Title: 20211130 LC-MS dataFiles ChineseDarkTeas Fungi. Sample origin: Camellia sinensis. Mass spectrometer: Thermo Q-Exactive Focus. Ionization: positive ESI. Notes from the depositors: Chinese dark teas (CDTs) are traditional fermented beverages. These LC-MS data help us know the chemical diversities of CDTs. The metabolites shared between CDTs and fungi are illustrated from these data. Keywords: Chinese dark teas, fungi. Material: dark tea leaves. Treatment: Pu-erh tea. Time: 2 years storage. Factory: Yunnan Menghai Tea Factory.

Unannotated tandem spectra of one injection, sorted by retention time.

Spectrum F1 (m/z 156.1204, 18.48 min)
# >33%
77.042 105.073
# 8-33%
59.032 133.104
# <8%
72.937 75.026 87.062

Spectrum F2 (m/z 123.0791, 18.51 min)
# >33%
82.053 123.080
# <8%
81.070 104.966

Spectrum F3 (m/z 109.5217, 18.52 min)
# >33%
87.004
# 8-33%
74.998 77.999 98.014
# <8%
65.993 71.940 72.937 84.003 90.948 96.009

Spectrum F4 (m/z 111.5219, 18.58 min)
# >33%
71.897 88.004 89.002 97.010 98.007 100.011

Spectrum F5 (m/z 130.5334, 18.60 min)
# >33%
87.004 113.964
# 8-33%
77.999
# <8%
96.009

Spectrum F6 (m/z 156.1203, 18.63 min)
# >33%
77.042 105.073
# 8-33%
93.037 115.094 128.089 133.104
# <8%
59.031 75.026 81.000 87.063 156.121

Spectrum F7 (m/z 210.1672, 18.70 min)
# >33%
77.042 79.021 93.037 105.073 187.151
# 8-33%
59.031 61.011 75.026 95.016 117.073 210.169
# <8%
77.006 81.000 81.070 100.058 128.089 145.104

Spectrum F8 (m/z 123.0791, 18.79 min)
# >33%
82.053 123.081
# 8-33%
51.026 81.070

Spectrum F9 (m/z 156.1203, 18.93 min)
# >33%
77.042 105.073
# 8-33%
59.032 133.104
# <8%
75.026 87.062 93.037 115.094

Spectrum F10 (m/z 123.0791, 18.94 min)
# >33%
82.053
# 8-33%
123.080
# <8%
81.070

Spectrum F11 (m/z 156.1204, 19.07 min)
# >33%
77.042 105.073
# 8-33%
59.032 133.105
# <8%
75.026 87.063 93.037

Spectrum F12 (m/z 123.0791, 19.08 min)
# >33%
82.053
# 8-33%
123.080

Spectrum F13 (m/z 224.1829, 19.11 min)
# >33%
91.058 119.089 155.975 200.973 201.167
# 8-33%
59.032 61.011 73.047 77.042 79.021 93.037 113.964 114.948 132.959 141.959 142.105 156.983 159.970 174.994 177.957 182.962 224.183

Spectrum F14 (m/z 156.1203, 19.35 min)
# >33%
77.042 105.073
# 8-33%
93.037 128.089 133.104
# <8%
59.031 87.063 98.048 115.094 139.074

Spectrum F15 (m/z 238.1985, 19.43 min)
# >33%
133.104
# 8-33%
59.032 61.011 73.047 75.026 77.042 91.057 215.183 238.198
# <8%
127.916 196.039

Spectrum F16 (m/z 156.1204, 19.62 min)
# >33%
77.042 105.073
# 8-33%
93.037 98.048 128.089 133.104
# <8%
59.031 87.063 115.094 139.074

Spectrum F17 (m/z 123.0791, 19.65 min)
# >33%
82.053
# 8-33%
59.938 76.048

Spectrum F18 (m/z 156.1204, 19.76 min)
# >33%
105.073
# 8-33%
59.031 77.042 98.048 133.105 139.075
# <8%
87.062

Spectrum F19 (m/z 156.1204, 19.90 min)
# >33%
77.042 105.073
# 8-33%
93.037 98.048 128.089 133.104 139.074
# <8%
59.031 87.063 100.058 115.094

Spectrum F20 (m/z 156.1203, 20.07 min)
# >33%
105.073 133.105
# 8-33%
59.032 77.042
# <8%
98.047 115.094

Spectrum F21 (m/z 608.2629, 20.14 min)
# >33%
549.250 608.263
# 8-33%
548.243
# <8%
119.843 192.947 376.171 389.183 390.184 403.195 404.201 405.209 445.202 447.218 448.228 459.177 460.227 473.197 487.216 488.223 503.245 536.242

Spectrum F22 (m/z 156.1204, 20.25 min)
# >33%
77.042 105.073
# 8-33%
59.032 98.047 133.104 139.074
# <8%
87.063 93.037 110.071

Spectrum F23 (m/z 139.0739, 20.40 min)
# >33%
57.021 98.048
# 8-33%
58.029 139.075

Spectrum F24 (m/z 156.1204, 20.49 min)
# >33%
105.073
# 8-33%
77.042 133.105
# <8%
59.032 87.062 98.048 110.071

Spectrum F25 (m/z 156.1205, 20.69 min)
# >33%
105.073
# 8-33%
77.042 133.105
# <8%
59.032 87.063 93.037 98.047 114.066 115.094 139.074

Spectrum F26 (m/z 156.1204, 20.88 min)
# >33%
105.073
# 8-33%
59.032 77.042 133.104
# <8%
93.037 110.071

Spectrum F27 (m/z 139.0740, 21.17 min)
# >33%
98.048
# 8-33%
57.021 58.029 139.075
# <8%
122.071

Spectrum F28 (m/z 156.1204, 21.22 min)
# >33%
105.073
# 8-33%
59.031 77.042 98.048 133.104
# <8%
87.062 139.074

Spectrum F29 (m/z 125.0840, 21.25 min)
# >33%
84.044 125.081
# 8-33%
83.060 84.064 108.080

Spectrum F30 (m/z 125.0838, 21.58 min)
# >33%
84.045 125.082
# 8-33%
70.065
